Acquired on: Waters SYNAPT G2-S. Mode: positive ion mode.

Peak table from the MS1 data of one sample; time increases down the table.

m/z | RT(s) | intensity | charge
507.268 | 579 | 3.2e2 | -
746.554 | 579 | 3.2e2 | -
579.425 | 580 | 4.8e3 | -
658.511 | 580 | 5.5e2 | -
674.485 | 580 | 3.6e2 | -
721.517 | 580 | 3.1e2 | -
557.412 | 581 | 5.4e3 | -
392.313 | 581 | 1.1e3 | -
857.710 | 581 | 4.6e2 | -
816.586 | 581 | 4.0e2 | -
577.442 | 581 | 3.8e2 | -
549.411 | 582 | 1.3e3 | -
423.322 | 582 | 1.3e3 | -
493.348 | 582 | 8.3e2 | -
831.689 | 582 | 5.9e2 | -
795.606 | 582 | 5.5e2 | 1
539.383 | 582 | 5.1e2 | -
850.781 | 582 | 4.9e2 | -
469.328 | 582 | 4.2e2 | -
855.685 | 582 | 4.0e2 | -
768.707 | 582 | 3.3e2 | -
876.801 | 582 | 3.3e2 | -
379.195 | 582 | 3.1e2 | -
777.618 | 582 | 3.1e2 | -
919.700 | 582 | 3.0e2 | -
693.534 | 582 | 2.9e2 | -
491.372 | 584 | 1.9e3 | -
483.362 | 584 | 1.0e3 | -
682.513 | 584 | 8.4e2 | -
769.593 | 584 | 5.5e2 | -
335.168 | 584 | 4.1e2 | -
702.534 | 584 | 3.5e2 | -
776.546 | 584 | 3.4e2 | -
457.232 | 584 | 3.3e2 | -
704.539 | 584 | 3.2e2 | -
787.675 | 584 | 3.2e2 | -
675.513 | 584 | 3.1e2 | -
920.687 | 585 | 2.3e3 | -
816.603 | 585 | 6.1e2 | -
469.360 | 585 | 4.6e2 | -
768.580 | 585 | 4.2e2 | -
790.583 | 585 | 3.6e2 | -
443.183 | 585 | 3.4e2 | -
772.564 | 585 | 3.1e2 | -
877.656 | 586 | 1.1e3 | -
510.892 | 586 | 7.7e2 | 2
728.553 | 586 | 5.8e2 | 1
720.527 | 586 | 5.2e2 | -
772.578 | 586 | 4.8e2 | -
732.595 | 586 | 3.7e2 | -
194.118 | 586 | 3.5e2 | -
710.503 | 586 | 3.3e2 | -
617.403 | 586 | 3.0e2 | -
519.404 | 587 | 1.2e3 | 2
688.495 | 587 | 1.1e3 | -
728.545 | 587 | 6.5e2 | -
506.316 | 587 | 6.0e2 | -
1020.778 | 587 | 5.4e2 | -
693.524 | 587 | 4.2e2 | -
640.497 | 587 | 3.0e2 | -
788.609 | 588 | 2.3e3 | -
505.183 | 588 | 6.5e2 | -
829.720 | 588 | 3.9e2 | -
607.361 | 588 | 3.5e2 | -
337.104 | 588 | 3.4e2 | -
482.407 | 588 | 3.1e2 | -
733.551 | 588 | 3.0e2 | -
744.582 | 589 | 1.9e3 | 1
768.591 | 589 | 8.4e2 | -
684.523 | 589 | 6.1e2 | 1
908.701 | 589 | 5.5e2 | 1
593.344 | 589 | 5.3e2 | -
577.370 | 589 | 4.9e2 | -
720.518 | 589 | 4.7e2 | -
723.541 | 589 | 4.6e2 | -
758.218 | 589 | 3.5e2 | -
700.558 | 590 | 2.1e3 | -
600.431 | 590 | 1.5e3 | -
621.362 | 590 | 5.6e2 | -
810.757 | 590 | 4.8e2 | -
550.342 | 590 | 4.4e2 | -
853.723 | 590 | 3.5e2 | -
694.546 | 590 | 3.4e2 | -
883.699 | 590 | 3.3e2 | -
600.468 | 590 | 3.3e2 | -
839.645 | 590 | 3.1e2 | -
577.429 | 590 | 3.0e2 | -
794.627 | 590 | 3.0e2 | -
656.529 | 591 | 1.6e3 | -
449.266 | 591 | 5.2e2 | -
347.315 | 591 | 4.2e2 | -
806.605 | 591 | 3.7e2 | -
836.608 | 591 | 3.6e2 | -
539.359 | 591 | 3.5e2 | -
568.478 | 593 | 2.1e3 | -
612.505 | 593 | 1.7e3 | -
406.329 | 593 | 1.2e3 | 1
794.602 | 593 | 8.9e2 | -
745.547 | 593 | 3.3e2 | -
689.497 | 593 | 3.2e2 | -
870.658 | 593 | 3.2e2 | -
524.451 | 594 | 2.3e3 | -
507.367 | 594 | 5.3e2 | -
814.593 | 594 | 4.8e2 | -
842.673 | 594 | 4.4e2 | -
672.524 | 594 | 4.1e2 | -
550.348 | 594 | 3.8e2 | -
816.650 | 594 | 3.3e2 | -
700.522 | 594 | 3.3e2 | -
746.540 | 594 | 3.2e2 | -
419.373 | 595 | 1.9e3 | -
480.425 | 595 | 1.5e3 | -
263.237 | 595 | 6.4e2 | -
151.097 | 595 | 4.5e2 | -
701.528 | 595 | 4.2e2 | -
103.956 | 595 | 3.6e2 | -
452.394 | 595 | 3.3e2 | -
639.486 | 595 | 3.2e2 | -
453.441 | 596 | 5.2e2 | -
496.420 | 596 | 5.2e2 | -
628.500 | 596 | 4.7e2 | -
439.222 | 596 | 3.4e2 | -
393.298 | 597 | 7.6e3 | -
409.272 | 597 | 3.2e3 | -
149.024 | 597 | 1.7e3 | -
584.472 | 597 | 8.4e2 | 1
540.447 | 597 | 7.9e2 | 1
495.309 | 597 | 4.9e2 | -
548.425 | 599 | 1.5e3 | 2
355.285 | 599 | 9.9e2 | -
719.522 | 599 | 9.2e2 | -
845.697 | 599 | 8.5e2 | -
417.240 | 599 | 6.3e2 | 1
539.912 | 599 | 6.0e2 | -
1078.817 | 599 | 5.6e2 | -
313.275 | 599 | 5.1e2 | -
964.758 | 599 | 4.9e2 | 1
733.532 | 599 | 4.8e2 | -
718.568 | 599 | 3.6e2 | -
898.782 | 599 | 3.5e2 | -
923.751 | 599 | 3.4e2 | -
649.477 | 599 | 3.2e2 | -
514.535 | 600 | 6.7e2 | -
827.713 | 600 | 4.1e2 | 1
291.140 | 600 | 3.8e2 | -
729.557 | 600 | 3.7e2 | -
732.523 | 600 | 3.3e2 | -
769.590 | 600 | 3.3e2 | -
605.394 | 600 | 3.1e2 | -
783.602 | 600 | 3.0e2 | -
856.682 | 600 | 3.0e2 | -
684.203 | 601 | 2.2e3 | 1
747.556 | 601 | 5.5e2 | -
675.515 | 601 | 4.9e2 | -
593.417 | 601 | 4.7e2 | -
839.287 | 601 | 4.6e2 | -
823.309 | 601 | 4.2e2 | -
858.699 | 601 | 4.1e2 | -
898.769 | 601 | 4.0e2 | -
881.754 | 601 | 3.6e2 | -
775.620 | 601 | 3.4e2 | -
236.168 | 601 | 3.4e2 | -
857.715 | 601 | 3.1e2 | -
921.729 | 601 | 3.0e2 | -
703.546 | 602 | 7.6e2 | -
280.097 | 602 | 5.0e2 | -
748.560 | 602 | 5.0e2 | -
790.640 | 602 | 4.3e2 | -
867.683 | 602 | 3.8e2 | -
731.572 | 602 | 3.7e2 | -
891.669 | 602 | 3.6e2 | -
801.637 | 602 | 3.4e2 | -
584.474 | 603 | 5.2e2 | -
803.647 | 603 | 4.7e2 | -
283.261 | 603 | 4.1e2 | -
731.521 | 603 | 3.3e2 | -
743.521 | 603 | 3.1e2 | -
845.688 | 604 | 7.6e2 | -
605.405 | 604 | 5.1e2 | 1
717.565 | 604 | 4.3e2 | -
565.394 | 604 | 3.8e2 | -
908.710 | 604 | 3.7e2 | -
594.371 | 604 | 3.6e2 | -
733.508 | 604 | 3.2e2 | -
557.413 | 604 | 3.1e2 | -
473.399 | 605 | 1.5e3 | 1
621.374 | 605 | 7.7e2 | 1
311.294 | 605 | 7.5e2 | -
771.556 | 605 | 4.1e2 | -
483.220 | 605 | 3.3e2 | -
593.424 | 605 | 2.9e2 | -
511.353 | 606 | 1.4e3 | 1
745.537 | 606 | 5.0e2 | -
284.329 | 606 | 4.7e2 | -
895.709 | 606 | 3.2e2 | -
490.424 | 606 | 3.0e2 | -
818.661 | 606 | 3.0e2 | -
469.329 | 607 | 5.0e2 | -
427.280 | 607 | 4.7e2 | -
658.523 | 607 | 4.0e2 | -
